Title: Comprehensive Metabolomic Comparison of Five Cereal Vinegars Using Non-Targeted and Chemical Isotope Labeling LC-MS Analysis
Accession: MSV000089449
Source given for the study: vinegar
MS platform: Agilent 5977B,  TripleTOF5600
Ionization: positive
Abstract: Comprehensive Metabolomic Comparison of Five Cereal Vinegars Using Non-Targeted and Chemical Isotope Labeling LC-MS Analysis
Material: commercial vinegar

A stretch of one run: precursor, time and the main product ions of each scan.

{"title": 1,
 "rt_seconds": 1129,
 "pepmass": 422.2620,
 "MZ": [422.2648, 309.1904, 309.1760, 196.0984, 404.2469, 348.1849, 263.1839, 269.1668, 112.0540, 263.0992, 178.0630, 91.0563, 273.1406],
 "i": [100, 36, 31, 23, 17, 15, 13, 10, 9, 7, 6, 4, 3]}

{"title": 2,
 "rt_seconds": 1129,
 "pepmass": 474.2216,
 "MZ": [186.0924, 368.1613, 474.2253, 211.0712, 315.1668, 226.0822, 209.0473, 202.0870, 188.1016, 193.0784, 188.1136, 142.1196, 137.0196, 222.1420],
 "i": [100, 76, 43, 23, 21, 18, 17, 17, 16, 11, 11, 9, 9, 6]}

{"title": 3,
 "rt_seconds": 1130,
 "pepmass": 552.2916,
 "MZ": [402.2333, 402.2584, 384.2394, 384.2271, 504.1734, 162.0614, 402.2087, 420.2591, 72.0780, 295.1050],
 "i": [100, 42, 25, 20, 11, 11, 10, 7, 4, 3]}

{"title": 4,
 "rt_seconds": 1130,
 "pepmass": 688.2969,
 "MZ": [643.2316, 581.1851, 670.3336, 325.1158, 263.0901, 538.2833, 181.0511, 385.1484, 167.0629, 207.0620, 191.0590, 413.1405, 225.0773, 219.0984, 181.0603],
 "i": [100, 53, 51, 36, 36, 30, 27, 26, 23, 19, 18, 18, 16, 6, 6]}

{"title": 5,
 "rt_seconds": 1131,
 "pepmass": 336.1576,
 "MZ": [336.1615, 222.0892, 193.0874, 167.0723, 105.0718, 204.0851, 290.1537],
 "i": [100, 65, 25, 23, 16, 9, 5]}

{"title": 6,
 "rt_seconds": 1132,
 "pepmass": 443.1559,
 "MZ": [292.1130, 167.0583, 310.1124, 195.0541, 310.1360, 264.1094, 338.0995, 425.2806, 198.0935, 379.1412, 250.1260, 140.0495, 397.2175, 234.1594, 183.0551, 171.0037, 70.0658],
 "i": [100, 87, 75, 47, 37, 35, 26, 22, 20, 14, 11, 8, 7, 5, 5, 5, 3]}

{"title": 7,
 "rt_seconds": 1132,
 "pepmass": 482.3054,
 "MZ": [482.3019, 144.0972, 297.2460, 464.2411, 86.0976, 145.0958, 87.0993, 71.0730],
 "i": [100, 60, 49, 34, 32, 15, 6, 5]}

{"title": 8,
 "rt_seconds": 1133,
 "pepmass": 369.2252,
 "MZ": [294.0501, 238.9977, 152.0634, 228.9997],
 "i": [100, 68, 54, 44]}

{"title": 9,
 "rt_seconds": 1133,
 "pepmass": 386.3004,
 "MZ": [86.1004, 199.1878, 160.1358, 203.1446, 160.1300, 167.1053, 69.0700],
 "i": [100, 36, 23, 21, 18, 9, 3]}

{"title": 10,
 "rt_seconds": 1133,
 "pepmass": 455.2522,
 "MZ": [196.0579, 397.2553, 391.1693],
 "i": [100, 67, 66]}

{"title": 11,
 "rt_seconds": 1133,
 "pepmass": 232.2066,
 "MZ": [232.2045, 216.1762, 174.1246, 161.1124, 160.1143, 175.1377, 158.0977, 159.1022, 174.1106, 144.0860, 72.9375, 188.1412, 147.0662, 98.0903, 189.1540, 134.0957, 117.0618],
 "i": [100, 83, 39, 22, 22, 22, 21, 16, 9, 8, 8, 6, 6, 5, 3, 3, 3]}

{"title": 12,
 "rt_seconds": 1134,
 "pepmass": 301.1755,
 "MZ": [86.0971, 132.0991, 198.1484, 194.9398, 97.0641, 301.1712, 57.0742, 153.0639, 152.0564, 101.0665],
 "i": [100, 57, 55, 55, 39, 34, 22, 12, 12, 10]}
